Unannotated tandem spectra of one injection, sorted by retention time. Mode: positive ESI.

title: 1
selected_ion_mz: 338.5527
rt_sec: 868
#M/Z, abundance
111.1020, 44
121.1305, 66
123.0791, 47
135.1404, 80
149.1525, 107
163.1647, 92
177.1436, 75
205.2004, 48
219.1594, 49
233.1712, 60
240.2057, 68
247.1577, 49
254.1907, 44
268.1547, 50
303.2923, 883
304.2975, 239
321.2871, 999
322.3097, 241

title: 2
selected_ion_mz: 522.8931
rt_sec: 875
#M/Z, abundance
237.1192, 61
255.0879, 76
270.3166, 957
297.1392, 423
298.3390, 999
299.2942, 322
318.3342, 76
381.0982, 92
393.1620, 61
406.3964, 58
407.2328, 79
423.3545, 94
465.3701, 694
477.3294, 68
503.1795, 62
504.4317, 59
505.3862, 148
506.2043, 78

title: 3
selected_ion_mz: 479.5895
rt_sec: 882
#M/Z, abundance
197.0923, 999
198.0901, 122
252.0612, 36
265.1801, 37
270.3223, 39
301.2407, 39
323.2493, 33
352.1780, 43
393.4838, 37
402.3361, 67
403.1977, 43
405.3047, 48
449.3900, 38
459.2385, 92
460.4261, 77
461.2361, 190
462.2742, 41
463.4066, 46

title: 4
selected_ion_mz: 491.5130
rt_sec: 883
#M/Z, abundance
208.1382, 517
240.1148, 762
297.2379, 533
311.2139, 334
361.1774, 295
379.2679, 485
381.1958, 336
403.2299, 456
431.3114, 262
433.2866, 258
445.2632, 318
446.1476, 289
447.1913, 999
447.3961, 527
448.1844, 242
473.2939, 284
474.3411, 570
489.3561, 246

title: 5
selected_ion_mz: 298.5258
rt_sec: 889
#M/Z, abundance
109.0531, 670
241.3023, 224
242.1474, 560
254.2720, 491
261.0844, 669
271.2707, 344
279.2094, 999
280.0223, 632

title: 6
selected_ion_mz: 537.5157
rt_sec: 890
#M/Z, abundance
197.1118, 135
213.0629, 62
255.1191, 999
256.1323, 140
491.0471, 20
491.3414, 188
492.4011, 44

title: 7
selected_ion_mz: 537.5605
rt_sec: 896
#M/Z, abundance
197.0758, 143
213.0434, 110
255.0997, 999
256.1227, 102
284.1997, 24
369.2123, 24
433.1158, 23
480.3872, 41
491.3278, 37
503.4280, 30
528.7544, 38

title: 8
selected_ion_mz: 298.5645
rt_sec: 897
#M/Z, abundance
111.1167, 26
163.0843, 158
240.1770, 85
251.0844, 236
252.9906, 271
255.1291, 318
268.1782, 197
280.0877, 999

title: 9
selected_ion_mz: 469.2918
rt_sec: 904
#M/Z, abundance
172.1075, 201
191.1363, 161
203.0683, 162
259.0768, 155
273.0740, 139
283.0486, 223
327.3448, 170
355.1785, 244
358.2288, 165
368.2888, 134
409.2978, 466
426.3548, 229
449.3360, 261
450.3252, 187
451.2859, 999
452.1859, 247
453.2758, 171
467.1657, 681

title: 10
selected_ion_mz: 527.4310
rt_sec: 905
#M/Z, abundance
213.0515, 85
255.1185, 999
256.1537, 261
257.1054, 99
327.1555, 259
331.1166, 87
433.2748, 131
443.2881, 192
459.2938, 101
469.3174, 198
483.2357, 126
491.3371, 290
492.3495, 114
508.4304, 91
509.3227, 471
510.1161, 89
510.3961, 132
525.3955, 755

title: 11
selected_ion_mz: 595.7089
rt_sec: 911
#M/Z, abundance
213.1044, 39
255.1363, 357
256.1382, 43
271.1216, 169
313.1519, 999
314.1733, 138
315.1836, 24

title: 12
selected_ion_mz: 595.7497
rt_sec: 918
#M/Z, abundance
213.1273, 43
255.1143, 282
256.1562, 35
271.0882, 186
273.1622, 21
313.1557, 999
314.1408, 135
315.2252, 29

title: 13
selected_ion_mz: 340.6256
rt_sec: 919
#M/Z, abundance
102.0693, 999
109.0966, 291
110.9972, 220
116.0883, 389
121.1374, 280
149.1554, 309
159.1627, 247
169.9526, 211
186.1136, 456
200.1570, 716
214.2601, 667
223.0366, 285
228.1930, 421
242.2343, 502
256.1473, 514
270.1925, 416
271.2784, 254
284.2144, 406

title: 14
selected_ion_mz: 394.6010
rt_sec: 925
#M/Z, abundance
134.1051, 999
135.1558, 121
253.0530, 21
268.1191, 39
282.1004, 58
322.2440, 313
323.2615, 561
324.2275, 60

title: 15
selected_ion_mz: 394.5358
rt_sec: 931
#M/Z, abundance
134.1269, 999
135.0977, 127
199.1180, 65
211.0715, 89
251.1583, 93
252.1529, 125
253.1575, 60
267.1713, 235
268.1455, 994
269.1615, 415
270.1540, 64
282.1908, 91
283.2117, 55
309.1865, 127
322.2215, 401
323.2402, 485
335.2301, 162
336.2377, 81

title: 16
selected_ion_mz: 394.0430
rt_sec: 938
#M/Z, abundance
134.1087, 999
135.0941, 98
211.0636, 45
213.0855, 35
251.1735, 62
252.0630, 46
267.1347, 104
268.1144, 492
269.1680, 143
282.1858, 99
308.2332, 37
309.1852, 73
322.2231, 319
323.2297, 353
324.2648, 55
335.2083, 88
336.2026, 77
375.2616, 59

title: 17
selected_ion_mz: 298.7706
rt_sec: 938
#M/Z, abundance
143.0229, 710
225.9911, 164
255.1773, 211
268.1156, 999
270.2983, 76

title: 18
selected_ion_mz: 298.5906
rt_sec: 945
#M/Z, abundance
101.1157, 999
111.0530, 736
131.9479, 98
196.1764, 239
242.2091, 472
253.1156, 523

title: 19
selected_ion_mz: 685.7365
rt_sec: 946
#M/Z, abundance
329.1536, 76
371.2320, 318
372.1809, 47
375.1367, 43
387.1924, 108
388.1514, 44
400.2513, 51
429.2563, 999
430.2133, 200
431.2062, 54
547.3254, 44
611.3221, 274
612.3262, 76
613.3430, 68
633.3697, 53
640.3860, 56
649.3035, 42
683.3143, 185

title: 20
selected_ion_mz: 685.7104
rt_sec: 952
#M/Z, abundance
329.1566, 151
371.2235, 436
372.2190, 89
387.1820, 214
388.1820, 28
429.2443, 999
430.2637, 181
431.3352, 45
611.3203, 44
613.3299, 24
641.4592, 21
668.4735, 27
683.3496, 108

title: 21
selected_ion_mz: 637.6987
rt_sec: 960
#M/Z, abundance
237.0947, 52
295.1572, 123
296.1928, 52
297.1115, 194
298.1652, 29
313.1111, 89
355.1775, 507
356.2068, 126
519.3538, 261
520.3047, 83
521.3372, 40
535.3967, 35
553.1625, 43
577.4078, 999
578.3878, 340
579.4001, 109
595.2078, 37
619.3864, 28

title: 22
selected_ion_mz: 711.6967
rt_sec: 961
#M/Z, abundance
313.2711, 26
329.1646, 165
330.1747, 29
371.2091, 350
372.2141, 62
387.2102, 213
388.1932, 59
427.2431, 21
429.2445, 999
430.2757, 238
431.2031, 22
664.4128, 62
665.5087, 37

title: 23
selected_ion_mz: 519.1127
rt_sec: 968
#M/Z, abundance
192.1470, 50
237.0833, 391
238.0731, 52
317.1932, 78
349.1550, 72
391.1896, 49
451.2114, 53
457.2284, 60
459.3166, 158
473.2861, 120
477.3243, 999
478.3367, 253
479.2991, 50
499.3455, 58
500.4006, 51
501.3471, 132
502.4258, 70
517.3258, 726

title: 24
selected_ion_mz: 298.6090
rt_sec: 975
#M/Z, abundance
207.0218, 201
238.9911, 147
246.0842, 390
268.1475, 162
269.0843, 278
270.2718, 999
281.0206, 91

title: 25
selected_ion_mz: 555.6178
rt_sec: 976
#M/Z, abundance
237.0796, 22
273.0494, 29
327.1709, 23
371.2000, 21
461.3658, 164
462.3376, 47
519.3894, 999
520.3644, 325
521.3079, 28
536.5022, 22
539.2906, 32

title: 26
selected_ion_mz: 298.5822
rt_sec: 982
#M/Z, abundance
186.2409, 698
214.1203, 697
237.1683, 564
240.0543, 241
242.1155, 999
268.2089, 115
270.1461, 387

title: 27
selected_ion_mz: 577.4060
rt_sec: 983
#M/Z, abundance
227.0953, 20
237.1398, 129
238.1044, 27
253.0954, 185
295.1305, 486
296.1297, 60
297.2467, 27
299.2021, 32
377.2108, 28
405.0878, 21
519.2426, 22
535.3477, 999
536.3790, 266
537.1826, 27
558.3619, 33
559.2947, 32
575.3391, 541

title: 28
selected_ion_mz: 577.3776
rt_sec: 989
#M/Z, abundance
237.1498, 76
253.1214, 142
254.1727, 60
295.1178, 394
296.1143, 49
297.1544, 40
299.1640, 74
393.2345, 77
405.1656, 54
448.2561, 96
461.3567, 51
515.3912, 39
533.3295, 37
535.3564, 778
536.3182, 235
537.3239, 52
560.4353, 57
575.3303, 999

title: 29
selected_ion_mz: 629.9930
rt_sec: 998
#M/Z, abundance
317.1763, 999
318.1597, 204
319.2021, 54
373.2230, 695
374.1980, 130
375.1878, 63
454.7157, 23
586.1079, 21
611.2865, 26
612.3542, 23
625.2788, 29

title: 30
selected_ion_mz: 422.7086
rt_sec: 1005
#M/Z, abundance
134.1045, 273
135.1200, 54
148.1020, 144
195.1236, 29
296.2307, 89
321.1336, 52
322.2767, 84
323.2193, 24
336.2639, 999
337.2459, 285
338.2537, 53
350.2873, 100
351.2081, 82
352.2775, 28
377.2836, 62
378.3161, 34

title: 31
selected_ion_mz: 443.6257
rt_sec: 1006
#M/Z, abundance
191.0984, 312
241.3029, 263
261.0579, 999
308.7621, 259
309.1793, 385
311.3118, 339
371.2976, 477
382.2680, 392
385.2811, 592
387.2592, 278
399.0933, 606
399.2625, 493
401.0685, 283
424.3583, 679
425.1161, 308
425.3299, 555
426.3056, 403
427.2559, 498

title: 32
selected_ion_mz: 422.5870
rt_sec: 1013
#M/Z, abundance
134.0762, 106
148.1364, 115
296.1847, 60
321.1992, 24
322.2608, 100
336.2332, 999
337.2188, 298
338.2576, 57
350.2125, 95
351.2607, 53
364.2353, 26
365.2946, 25
377.2911, 49
378.2043, 34

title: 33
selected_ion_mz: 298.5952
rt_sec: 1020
#M/Z, abundance
112.9854, 49
123.0527, 285
184.1469, 608
225.0522, 121
227.8954, 83
254.3041, 584
268.3366, 999
278.1769, 118
279.3342, 481

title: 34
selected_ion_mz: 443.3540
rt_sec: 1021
#M/Z, abundance
203.1415, 472
217.0340, 307
235.1490, 314
261.0551, 637
271.0336, 293
276.1035, 280
306.8827, 388
311.2186, 464
315.1139, 348
385.1936, 772
387.2786, 381
395.1045, 338
397.2782, 332
399.2094, 676
423.2168, 999
424.2564, 733
425.2772, 705
441.2098, 847

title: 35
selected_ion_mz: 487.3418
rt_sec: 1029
#M/Z, abundance
177.0475, 362
189.0285, 310
191.1125, 523
233.0893, 291
257.1247, 419
305.0565, 999
337.2645, 433
373.2642, 420
425.1589, 356
429.2448, 568
437.4646, 312
445.2702, 360
467.4283, 325
468.2965, 411
469.2530, 587
470.1909, 298
471.2134, 520
485.3342, 663

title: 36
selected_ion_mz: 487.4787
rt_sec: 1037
#M/Z, abundance
163.0122, 345
175.0785, 307
177.0971, 323
264.0978, 554
273.1526, 336
305.0679, 803
319.1846, 350
367.2325, 329
415.2720, 445
429.2604, 618
437.4264, 475
441.3429, 440
443.2885, 315
468.3417, 445
469.3561, 575
470.1700, 568
471.3311, 785
485.3776, 999

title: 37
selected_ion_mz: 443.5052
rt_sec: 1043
#M/Z, abundance
140.9547, 260
183.1782, 226
255.2324, 245
261.0801, 999
271.0633, 233
271.9292, 274
306.8461, 331
311.3805, 385
312.3032, 213
367.2277, 373
385.2263, 524
397.8975, 482
399.2181, 878
415.2331, 256
425.0342, 270
425.2460, 361
426.3144, 354
427.2260, 266

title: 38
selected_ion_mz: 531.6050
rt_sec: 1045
#M/Z, abundance
177.0664, 117
311.2208, 112
337.1326, 129
345.2717, 115
349.1349, 999
350.2493, 160
362.7328, 168
376.2865, 128
411.2373, 356
462.7429, 137
463.1777, 152
473.3089, 238
485.2615, 266
512.2662, 231
513.3909, 221
515.2732, 516
516.3052, 221
529.3861, 581

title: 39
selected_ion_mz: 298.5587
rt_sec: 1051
#M/Z, abundance
144.0212, 164
185.0211, 174
196.1160, 378
209.0487, 75
213.0220, 842
253.0361, 999
253.9594, 263
255.2071, 121
274.8348, 211
279.0528, 180

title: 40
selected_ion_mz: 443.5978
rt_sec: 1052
#M/Z, abundance
173.1053, 393
261.1123, 653
262.0722, 237
271.1515, 240
275.1315, 263
306.7097, 439
311.2421, 283
346.9282, 222
357.0772, 268
358.2432, 257
367.3030, 514
385.3001, 999
386.2833, 233
397.1646, 281
423.3062, 376
425.2903, 555
427.2310, 530
441.1998, 234

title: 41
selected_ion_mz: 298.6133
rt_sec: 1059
#M/Z, abundance
163.2094, 554
198.8966, 315
206.0842, 455
228.9278, 469
237.2100, 830
238.0841, 969
238.8969, 569
249.0824, 187
252.7483, 999
253.1218, 334
267.2704, 152
274.0529, 896

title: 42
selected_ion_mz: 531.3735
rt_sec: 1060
#M/Z, abundance
329.1113, 258
339.1584, 317
349.1748, 500
350.2685, 338
353.3032, 241
411.2483, 292
427.1082, 251
441.2256, 253
473.3554, 711
482.3669, 267
485.2763, 363
487.2387, 382
510.2665, 328
511.3436, 671
513.2098, 370
514.2359, 285
515.2664, 262
529.4083, 999

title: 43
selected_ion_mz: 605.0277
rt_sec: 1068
#M/Z, abundance
183.1498, 229
265.2213, 659
339.2628, 261
391.1468, 230
399.3152, 331
467.1525, 191
529.4867, 234
547.3592, 262
557.3138, 272
562.4008, 185
562.8560, 190
564.2349, 196
565.2493, 324
566.6162, 210
586.3102, 257
587.3279, 347
587.8249, 299
603.3871, 999

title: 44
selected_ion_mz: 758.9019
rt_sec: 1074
#M/Z, abundance
324.2957, 720
360.3079, 367
414.9742, 578
429.0443, 999
429.9826, 305
457.3074, 429
502.8979, 561
518.7770, 265
630.1780, 260
711.1102, 559
722.5530, 265
726.1714, 283
738.4847, 415
738.9811, 302
740.3489, 266
750.0331, 285
752.8896, 550
756.4751, 632

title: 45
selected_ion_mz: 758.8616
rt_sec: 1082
#M/Z, abundance
284.9594, 291
429.0433, 624
429.9454, 370
496.3233, 291
502.3160, 326
502.8964, 379
508.9594, 377
627.5508, 348
666.4396, 303
690.7094, 538
717.2891, 999
738.2544, 599
738.4667, 424
740.4349, 491
741.0276, 319
747.1794, 335
749.1782, 447
756.4373, 320

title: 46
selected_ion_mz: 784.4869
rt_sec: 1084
#M/Z, abundance
377.2718, 365
502.2695, 837
525.1495, 375
527.2141, 325
541.3969, 416
597.5034, 635
598.4245, 791
599.4256, 793
722.4630, 966
723.3754, 419
729.2729, 333
742.2663, 354
758.3137, 999
765.3645, 420
767.4432, 422
772.5863, 354
781.3774, 448
781.6959, 402

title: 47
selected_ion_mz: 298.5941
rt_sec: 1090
#M/Z, abundance
133.1467, 197
147.1469, 300
179.9731, 760
193.1467, 346
210.9591, 296
238.9616, 216
250.8653, 235
253.9760, 187
261.1467, 279
262.2872, 185
263.3147, 214
265.0843, 340
268.2581, 187
278.7101, 190
279.1873, 999
280.1977, 271
280.8566, 767
281.1096, 175

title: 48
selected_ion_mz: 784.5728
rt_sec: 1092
#M/Z, abundance
450.8354, 532
502.2542, 513
534.2718, 397
598.4088, 591
681.6154, 427
693.9282, 488
720.5011, 465
723.4794, 417
730.3344, 475
742.9037, 458
747.6191, 702
760.8337, 483
762.3242, 695
764.1944, 906
764.6881, 999
765.0920, 882
766.2444, 449
782.7189, 401

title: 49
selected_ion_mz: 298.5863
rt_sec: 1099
#M/Z, abundance
120.0847, 307
140.9281, 285
180.0084, 388
197.0524, 270
199.8345, 326
241.9907, 589
254.9660, 593
256.1931, 383
263.2049, 999
267.0812, 267
270.0844, 433
273.7181, 693
279.1792, 648
279.9933, 835
280.2496, 302
281.1779, 569
283.2094, 219
292.8036, 276

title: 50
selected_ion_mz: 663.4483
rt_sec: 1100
#M/Z, abundance
336.1350, 107
495.2341, 115
495.3981, 77
496.1833, 71
543.3501, 999
544.3153, 225
545.3168, 54
549.2723, 188
551.2891, 412
552.2551, 127
583.2595, 41
607.3361, 374
608.3140, 128
617.2773, 53
618.3203, 46
638.5035, 44
644.5800, 48
646.6926, 47

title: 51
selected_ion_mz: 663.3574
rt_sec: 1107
#M/Z, abundance
336.1932, 68
411.2680, 45
449.2186, 112
481.2251, 49
495.2311, 177
496.2310, 56
543.3545, 999
544.3518, 246
545.3118, 56
549.2062, 192
551.2466, 370
552.2609, 140
602.9745, 42
604.3413, 41
607.3171, 336
608.3220, 72
620.3184, 41
647.3896, 78

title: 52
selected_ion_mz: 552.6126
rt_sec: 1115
#M/Z, abundance
361.8415, 999
362.8673, 167
455.2616, 116
473.2831, 99
473.7851, 74
490.7108, 92
491.5075, 97
491.8369, 149
492.1769, 172
492.7074, 146
493.1620, 181
494.4957, 98
497.4111, 98
519.0041, 74
523.1694, 98
523.5314, 166
524.0225, 87
534.2244, 109

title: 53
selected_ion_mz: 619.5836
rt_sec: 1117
#M/Z, abundance
361.9140, 50
455.4147, 61
499.3064, 999
499.5164, 189
500.3266, 355
519.7112, 43
521.3049, 53
521.6591, 157
535.8296, 49
539.3547, 103
540.1792, 52
546.7410, 42
556.1245, 49
572.6868, 55
573.5579, 50
574.5933, 136
616.4595, 42
617.3983, 43

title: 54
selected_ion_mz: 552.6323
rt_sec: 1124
#M/Z, abundance
361.8472, 999
362.8273, 251
455.1556, 185
490.5143, 218
490.9459, 232
491.2863, 182
491.9827, 256
492.3564, 434
492.6952, 140
493.0963, 385
493.8964, 140
494.3680, 174
494.9973, 170
507.1953, 111
523.5223, 249
523.8484, 127
534.1782, 179
542.6451, 117

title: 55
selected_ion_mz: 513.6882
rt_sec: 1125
#M/Z, abundance
456.1240, 584
473.0298, 433
486.5362, 478
486.8338, 536
487.4440, 612
488.2861, 445
488.8145, 447
489.5386, 443
490.3956, 532
491.4178, 999
491.7263, 741
492.0797, 469
494.4449, 445
505.3003, 570
505.6135, 520
507.7859, 435
510.0697, 546
510.5558, 457

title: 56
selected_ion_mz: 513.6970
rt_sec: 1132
#M/Z, abundance
453.1877, 803
455.1777, 821
473.9576, 767
487.1039, 861
487.7542, 502
488.5941, 539
490.4947, 594
491.0789, 929
491.8392, 501
492.6593, 999
493.9244, 636
494.6933, 575
496.4948, 431
500.0728, 433
503.5921, 500
505.7909, 539
511.6966, 471
512.0880, 685

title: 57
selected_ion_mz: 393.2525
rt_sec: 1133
#M/Z, abundance
134.0969, 489
149.0478, 215
223.1566, 220
235.0728, 259
240.1201, 183
251.0432, 308
267.1188, 475
268.1414, 874
269.1515, 804
307.1157, 198
323.1051, 362
333.1104, 193
334.0926, 206
335.1151, 728
335.2630, 197
372.1588, 212
375.0436, 488
376.3217, 999

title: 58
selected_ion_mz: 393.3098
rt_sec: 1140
#M/Z, abundance
134.0547, 436
148.9742, 230
211.1493, 156
251.0692, 320
268.1551, 999
269.0822, 350
271.8559, 167
283.1819, 184
295.2548, 260
309.1606, 158
323.2266, 313
334.1778, 397
334.9855, 199
335.3176, 369
370.8680, 237
376.1616, 249
377.2733, 541
391.7086, 154

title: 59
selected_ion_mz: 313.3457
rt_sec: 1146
#M/Z, abundance
123.0841, 319
133.1757, 343
159.1469, 300
173.0545, 422
199.0731, 406
227.1105, 854
228.2288, 730
231.2093, 479
253.2316, 706
254.1595, 379
255.2406, 502
257.1524, 999
258.2737, 405
267.1542, 621
268.1310, 639
285.1751, 358
286.1661, 637
295.1608, 734

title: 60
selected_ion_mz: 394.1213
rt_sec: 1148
#M/Z, abundance
145.1777, 108
166.8657, 159
172.9726, 165
211.0546, 189
239.1158, 109
242.1521, 225
251.1516, 195
267.2442, 247
268.1005, 999
269.1240, 687
281.2123, 131
283.2474, 113
323.2083, 127
335.1365, 159
355.1155, 119
366.1545, 159
376.3504, 140
377.1360, 238

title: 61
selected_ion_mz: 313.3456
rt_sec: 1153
#M/Z, abundance
127.0971, 999
135.1613, 187
147.0963, 313
149.0497, 241
167.1153, 379
198.0533, 393
201.0306, 256
214.2406, 305
215.0221, 269
219.1171, 454
225.1434, 522
243.1781, 389
251.0596, 403
257.1527, 551
288.7720, 227
292.7571, 305
294.9957, 429
310.8033, 196

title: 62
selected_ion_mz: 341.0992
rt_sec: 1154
#M/Z, abundance
121.0840, 161
131.1465, 196
155.1467, 160
200.0715, 283
245.2721, 486
247.2435, 234
259.0845, 156
265.1368, 435
277.1606, 352
283.1785, 341
285.0532, 188
297.0526, 171
305.2094, 249
311.3655, 187
314.7405, 316
322.2268, 999
323.0844, 170
326.1782, 276

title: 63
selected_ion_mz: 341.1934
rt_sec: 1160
#M/Z, abundance
103.0455, 559
108.9281, 623
111.0443, 486
135.0521, 525
151.1148, 357
170.9905, 331
181.2094, 384
185.0531, 593
213.1781, 678
239.1156, 499
247.2117, 999
252.9907, 503
297.1598, 480
299.7143, 480
304.2717, 626
309.8655, 554
321.1469, 629
322.0968, 690

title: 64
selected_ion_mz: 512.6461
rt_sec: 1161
#M/Z, abundance
484.8992, 486
485.4322, 574
485.7525, 583
486.5164, 999
489.9208, 595
490.2352, 494
493.0053, 563
493.3549, 550
493.9550, 707
494.9360, 614
495.3891, 794
498.1404, 817
502.1332, 446
504.1989, 995
505.0800, 465
505.3218, 619
506.1748, 843
509.8030, 464

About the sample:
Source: Fungi
Mass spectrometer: amaZon X
Preparation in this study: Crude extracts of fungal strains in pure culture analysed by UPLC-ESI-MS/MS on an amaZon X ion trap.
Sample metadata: material: crude extract of pure fungal culture; method: UPLC-ESI-MS/MS, amaZon X; setting: root endosphere isolate
Title: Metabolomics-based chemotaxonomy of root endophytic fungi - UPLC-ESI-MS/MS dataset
